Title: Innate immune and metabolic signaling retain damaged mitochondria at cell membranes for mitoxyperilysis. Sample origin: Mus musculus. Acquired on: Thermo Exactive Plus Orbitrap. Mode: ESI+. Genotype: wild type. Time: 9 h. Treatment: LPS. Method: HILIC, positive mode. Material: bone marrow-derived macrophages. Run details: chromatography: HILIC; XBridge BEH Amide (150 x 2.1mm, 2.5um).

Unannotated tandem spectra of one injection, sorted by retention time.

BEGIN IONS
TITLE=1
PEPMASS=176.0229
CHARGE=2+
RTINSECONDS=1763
56.965 3
57.935 1
75.945 1
86.060 2
93.956 2
97.991 1
98.975 100
116.002 1
116.972 24
116.986 80
131.995 7
133.975 27
134.013 1
134.959 3
134.996 41
151.985 13
152.969 13
153.007 5
157.975 3
158.012 5
170.980 1
176.023 9
193.996 3
194.034 1
END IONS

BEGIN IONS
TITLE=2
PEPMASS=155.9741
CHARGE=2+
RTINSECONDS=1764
55.935 2
58.065 1
70.958 34
72.937 8
88.968 11
90.948 5
111.984 36
113.964 1
114.947 3
129.995 9
132.958 100
150.969 95
155.974 9
168.979 2
173.985 6
END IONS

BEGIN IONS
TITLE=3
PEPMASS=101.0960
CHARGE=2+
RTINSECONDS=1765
53.003 5
53.039 1
55.055 28
56.050 3
56.965 3
57.070 100
58.961 4
59.049 6
59.061 15
60.045 3
72.081 2
83.049 2
84.044 2
118.982 1
118.990 1
119.019 49
END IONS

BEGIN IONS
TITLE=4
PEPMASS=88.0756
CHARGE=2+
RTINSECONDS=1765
56.050 1
56.965 1
60.045 3
70.065 31
71.049 2
71.069 2
72.998 3
76.515 2
85.520 1
88.076 100
END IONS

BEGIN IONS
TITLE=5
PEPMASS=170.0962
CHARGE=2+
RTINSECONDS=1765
59.061 1
68.050 1
70.065 2
92.049 8
93.057 8
111.092 14
112.076 1
170.096 100
END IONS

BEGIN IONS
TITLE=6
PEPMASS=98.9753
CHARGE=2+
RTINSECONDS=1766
56.965 100
98.975 74
116.986 31
END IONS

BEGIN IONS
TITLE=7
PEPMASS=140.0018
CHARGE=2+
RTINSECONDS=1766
56.965 12
98.975 100
116.986 63
134.996 20
153.007 2
END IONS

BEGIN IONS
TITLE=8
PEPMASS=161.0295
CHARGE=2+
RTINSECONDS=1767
87.044 5
101.008 18
102.009 1
105.070 2
119.019 100
119.086 1
120.020 3
133.065 4
133.101 1
137.030 35
143.035 6
161.030 8
179.040 7
179.057 3
END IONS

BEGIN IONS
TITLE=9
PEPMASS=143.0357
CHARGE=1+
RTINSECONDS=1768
55.055 2
83.086 1
97.101 2
101.008 20
102.009 5
119.019 100
120.020 20
125.025 2
137.030 30
138.030 6
143.035 14
END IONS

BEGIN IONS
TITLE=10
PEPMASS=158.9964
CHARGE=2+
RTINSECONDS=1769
56.965 10
72.044 5
98.975 100
99.979 7
114.055 2
114.983 1
116.986 80
117.070 1
117.975 1
117.989 5
131.086 3
131.118 1
134.997 42
135.957 1
136.000 4
153.007 5
153.967 3
END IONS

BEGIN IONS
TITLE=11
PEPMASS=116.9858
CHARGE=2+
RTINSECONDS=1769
56.965 39
57.935 2
59.061 2
72.044 4
98.975 100
116.986 80
134.996 37
END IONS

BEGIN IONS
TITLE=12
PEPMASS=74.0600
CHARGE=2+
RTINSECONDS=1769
56.050 14
57.034 25
74.060 100
END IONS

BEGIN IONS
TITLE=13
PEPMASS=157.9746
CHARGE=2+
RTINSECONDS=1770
56.965 5
57.935 1
97.991 1
98.975 100
116.002 1
116.972 14
116.986 54
131.995 1
134.959 2
134.996 18
152.969 5
153.007 1
END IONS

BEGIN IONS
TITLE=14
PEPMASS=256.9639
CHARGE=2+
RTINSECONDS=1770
56.965 4
95.085 3
98.975 100
116.986 83
119.086 3
134.996 38
145.101 5
153.007 4
157.101 5
159.117 4
161.096 5
169.101 7
171.117 3
172.944 4
173.096 4
175.112 3
183.117 7
187.112 3
190.954 6
197.133 5
199.148 3
201.127 3
214.954 3
232.965 15
239.179 13
250.975 7
256.964 12
274.975 37
END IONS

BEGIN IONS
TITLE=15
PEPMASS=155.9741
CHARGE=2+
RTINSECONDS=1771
55.935 1
58.065 1
70.958 31
72.937 7
88.968 12
90.948 6
106.979 1
111.984 36
113.964 2
114.948 2
129.995 8
132.958 88
150.969 100
155.974 8
168.979 2
173.985 5
END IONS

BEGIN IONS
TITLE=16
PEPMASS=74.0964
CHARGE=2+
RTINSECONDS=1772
56.050 6
57.034 9
74.096 100
END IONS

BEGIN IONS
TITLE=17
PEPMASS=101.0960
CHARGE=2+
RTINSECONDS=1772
53.003 7
55.055 29
56.050 3
56.965 3
57.070 100
58.961 5
59.049 7
59.061 16
60.045 3
72.081 1
83.049 1
84.044 1
118.982 2
118.990 1
119.019 48
END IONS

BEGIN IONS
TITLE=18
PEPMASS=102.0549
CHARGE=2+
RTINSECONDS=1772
55.055 3
56.050 100
57.070 15
58.065 3
58.074 16
59.961 3
60.045 19
60.081 13
74.060 8
74.096 3
84.044 31
84.081 4
85.028 3
85.065 1
102.055 23
END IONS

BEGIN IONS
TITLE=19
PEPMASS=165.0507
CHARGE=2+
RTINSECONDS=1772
55.054 1
57.070 4
67.054 4
69.034 10
79.054 2
81.070 7
89.060 1
91.054 4
91.064 2
93.070 4
95.085 5
96.995 2
101.008 17
105.070 5
107.085 4
109.101 9
119.019 80
119.086 8
121.101 4
123.080 6
123.117 2
124.024 12
137.030 20
137.096 5
142.035 100
147.081 4
147.117 2
160.046 21
END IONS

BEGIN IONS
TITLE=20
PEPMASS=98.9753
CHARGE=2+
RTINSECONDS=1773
56.965 100
98.975 78
116.986 34
END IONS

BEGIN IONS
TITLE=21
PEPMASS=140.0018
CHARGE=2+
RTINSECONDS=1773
56.965 12
98.975 100
116.986 56
134.997 17
153.007 2
END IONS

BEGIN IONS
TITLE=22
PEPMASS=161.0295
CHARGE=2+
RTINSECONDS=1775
87.044 5
101.008 15
105.070 1
119.019 100
119.086 1
119.968 1
120.020 3
133.065 4
137.030 36
143.035 7
161.030 7
179.040 7
179.057 3
END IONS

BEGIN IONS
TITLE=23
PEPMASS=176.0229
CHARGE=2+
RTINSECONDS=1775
56.965 3
57.935 1
93.956 1
97.991 1
98.975 100
116.002 2
116.972 21
116.986 79
131.995 6
133.975 19
134.959 3
134.996 38
151.985 8
152.969 11
153.007 3
157.975 2
158.013 6
170.980 1
176.023 9
193.996 1
194.034 1
END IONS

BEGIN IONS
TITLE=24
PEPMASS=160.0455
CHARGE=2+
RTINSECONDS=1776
59.930 2
77.941 1
95.951 2
98.975 4
99.979 3
100.024 2
100.957 1
100.971 3
100.980 1
101.008 8
116.986 4
117.989 2
118.035 9
118.967 32
118.990 1
119.019 32
124.024 7
133.991 3
134.996 2
136.046 7
136.954 3
137.030 9
142.035 68
154.965 12
160.045 100
172.975 1
177.980 1
178.056 24
END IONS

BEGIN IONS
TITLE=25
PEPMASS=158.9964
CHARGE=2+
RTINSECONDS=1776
56.965 11
72.044 6
98.975 100
99.979 8
114.055 2
114.983 1
116.986 83
117.070 1
117.989 6
131.086 3
131.118 1
134.996 42
135.957 1
136.000 4
153.007 5
153.967 3
END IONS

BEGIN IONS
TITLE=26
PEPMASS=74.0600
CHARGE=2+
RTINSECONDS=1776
56.050 14
57.034 23
74.060 100
END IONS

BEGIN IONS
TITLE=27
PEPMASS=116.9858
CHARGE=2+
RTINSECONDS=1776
56.965 42
57.935 1
59.061 2
72.044 3
98.975 100
116.986 80
134.996 38
END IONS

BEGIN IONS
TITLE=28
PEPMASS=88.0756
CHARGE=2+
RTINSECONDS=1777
53.003 1
56.050 1
56.965 2
60.045 3
70.065 28
71.049 2
71.068 2
72.998 4
76.515 2
88.076 100
END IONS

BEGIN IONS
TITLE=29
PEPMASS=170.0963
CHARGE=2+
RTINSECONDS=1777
70.065 2
92.049 7
93.057 8
111.092 12
112.076 1
170.096 100
END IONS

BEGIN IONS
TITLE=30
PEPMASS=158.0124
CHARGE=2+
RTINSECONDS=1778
56.965 5
97.991 1
98.975 100
116.002 1
116.972 11
116.986 42
134.959 2
134.996 10
152.969 4
END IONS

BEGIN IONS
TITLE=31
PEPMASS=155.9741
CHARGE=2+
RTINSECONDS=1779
55.935 1
58.065 1
70.958 32
72.937 7
88.968 12
90.948 6
111.984 35
113.964 1
114.948 3
129.995 9
132.958 90
150.969 100
155.974 8
168.979 2
173.985 7
END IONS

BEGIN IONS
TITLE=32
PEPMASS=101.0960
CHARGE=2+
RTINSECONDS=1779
53.003 6
53.039 1
55.055 29
56.050 4
56.965 4
57.070 100
58.961 5
59.049 7
59.061 16
60.045 4
72.081 1
83.049 2
84.044 2
118.982 2
118.990 1
119.019 42
END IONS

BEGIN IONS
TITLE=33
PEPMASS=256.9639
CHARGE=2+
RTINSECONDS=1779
56.965 4
69.070 3
98.975 100
116.986 86
119.086 2
134.996 47
143.086 3
145.101 3
153.007 6
157.101 4
159.117 3
161.096 3
169.101 4
172.944 3
173.096 2
173.133 3
175.112 3
183.117 7
187.112 2
190.955 4
197.132 4
201.128 3
214.954 3
232.965 13
239.179 11
250.975 6
256.964 11
274.975 38
END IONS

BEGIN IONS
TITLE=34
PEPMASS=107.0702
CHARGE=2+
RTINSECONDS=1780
50.459 2
60.983 3
63.044 7
64.002 3
64.597 2
65.873 3
67.382 3
68.362 3
79.054 13
81.013 3
89.060 100
91.054 6
91.869 3
97.229 3
100.639 3
105.070 3
112.569 3
END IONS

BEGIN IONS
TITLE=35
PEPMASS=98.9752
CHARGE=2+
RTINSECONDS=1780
56.965 100
98.975 77
116.986 32
END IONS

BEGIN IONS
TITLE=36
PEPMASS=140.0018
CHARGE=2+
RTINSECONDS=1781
56.965 10
98.975 100
116.986 55
134.996 17
153.007 2
END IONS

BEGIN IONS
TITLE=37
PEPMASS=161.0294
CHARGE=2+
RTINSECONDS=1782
82.998 1
87.044 5
98.975 1
101.008 16
105.070 1
119.019 100
119.085 1
120.019 3
133.065 4
133.101 1
137.030 34
143.035 7
161.030 7
179.040 7
179.057 3
END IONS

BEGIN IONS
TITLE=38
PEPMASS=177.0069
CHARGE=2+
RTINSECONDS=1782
56.965 4
59.049 5
87.055 4
95.085 1
98.975 100
99.979 7
107.085 2
114.983 3
116.986 89
117.989 5
121.101 3
131.085 4
134.973 1
134.996 40
136.000 1
149.024 2
152.983 3
153.007 4
153.967 3
159.080 5
159.117 3
194.985 1
END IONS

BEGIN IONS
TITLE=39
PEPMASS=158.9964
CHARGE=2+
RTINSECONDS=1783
56.965 10
72.044 5
98.975 100
99.979 7
114.055 2
114.983 1
116.986 79
117.070 1
117.989 7
131.086 2
134.996 38
135.957 2
136.000 3
153.007 5
153.967 3
END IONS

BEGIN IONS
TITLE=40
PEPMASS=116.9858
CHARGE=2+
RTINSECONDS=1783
56.965 42
57.935 1
59.061 2
72.044 3
98.975 100
116.986 82
134.996 41
END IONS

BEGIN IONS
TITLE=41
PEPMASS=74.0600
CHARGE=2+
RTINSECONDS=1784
56.050 15
57.034 26
74.060 100
END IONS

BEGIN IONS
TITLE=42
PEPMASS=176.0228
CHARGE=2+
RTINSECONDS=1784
56.965 3
57.935 2
98.975 100
116.002 1
116.972 19
116.986 77
131.995 6
133.975 21
134.012 1
134.959 2
134.996 38
151.985 9
152.969 10
153.007 4
157.974 3
158.012 6
170.980 1
176.023 8
193.996 2
END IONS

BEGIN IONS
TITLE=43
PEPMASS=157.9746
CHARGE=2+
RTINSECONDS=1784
56.965 5
97.991 1
98.975 100
116.002 1
116.972 13
116.986 55
131.995 1
134.959 2
134.996 16
152.969 4
153.007 1
END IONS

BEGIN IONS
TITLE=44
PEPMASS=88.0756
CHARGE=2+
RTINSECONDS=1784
56.050 1
56.965 2
60.045 3
67.510 1
70.065 30
71.049 2
71.068 1
72.998 5
76.515 2
85.520 1
88.076 100
END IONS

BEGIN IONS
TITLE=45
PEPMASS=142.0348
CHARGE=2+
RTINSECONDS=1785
60.045 1
82.998 3
100.024 3
101.008 32
118.035 9
119.019 100
124.024 11
136.046 5
137.030 23
142.035 72
160.045 26
END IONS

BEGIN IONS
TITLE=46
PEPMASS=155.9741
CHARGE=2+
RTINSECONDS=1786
55.935 2
58.065 1
70.958 34
72.937 10
88.968 9
90.948 5
111.984 40
113.964 1
114.947 2
129.995 7
132.958 100
150.969 91
155.974 9
168.979 2
173.985 4
END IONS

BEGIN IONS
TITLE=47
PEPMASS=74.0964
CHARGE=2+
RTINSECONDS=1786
56.050 6
57.034 11
74.096 100
END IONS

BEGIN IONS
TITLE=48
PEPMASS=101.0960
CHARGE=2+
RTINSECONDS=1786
53.003 6
53.039 1
55.055 29
56.050 4
56.965 4
57.070 100
58.961 6
59.049 7
59.061 14
60.045 3
72.081 2
83.049 2
84.044 1
118.982 1
119.019 38
END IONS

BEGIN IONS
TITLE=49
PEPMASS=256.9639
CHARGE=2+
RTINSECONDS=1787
56.965 5
95.085 3
98.975 100
116.986 84
119.086 2
133.101 2
134.996 44
143.086 2
145.101 3
153.007 6
157.101 4
159.117 3
161.096 3
169.101 5
171.117 2
172.943 3
173.096 3
173.133 2
183.117 7
187.112 3
190.954 5
197.132 4
214.954 4
232.965 12
239.179 9
250.975 7
256.964 10
274.975 42
END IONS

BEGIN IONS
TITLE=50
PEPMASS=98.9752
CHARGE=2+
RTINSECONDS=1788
56.965 100
98.975 81
116.986 31
END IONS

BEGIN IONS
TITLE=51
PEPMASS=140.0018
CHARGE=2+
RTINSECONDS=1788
56.965 11
98.975 100
116.986 56
134.996 16
153.007 1
END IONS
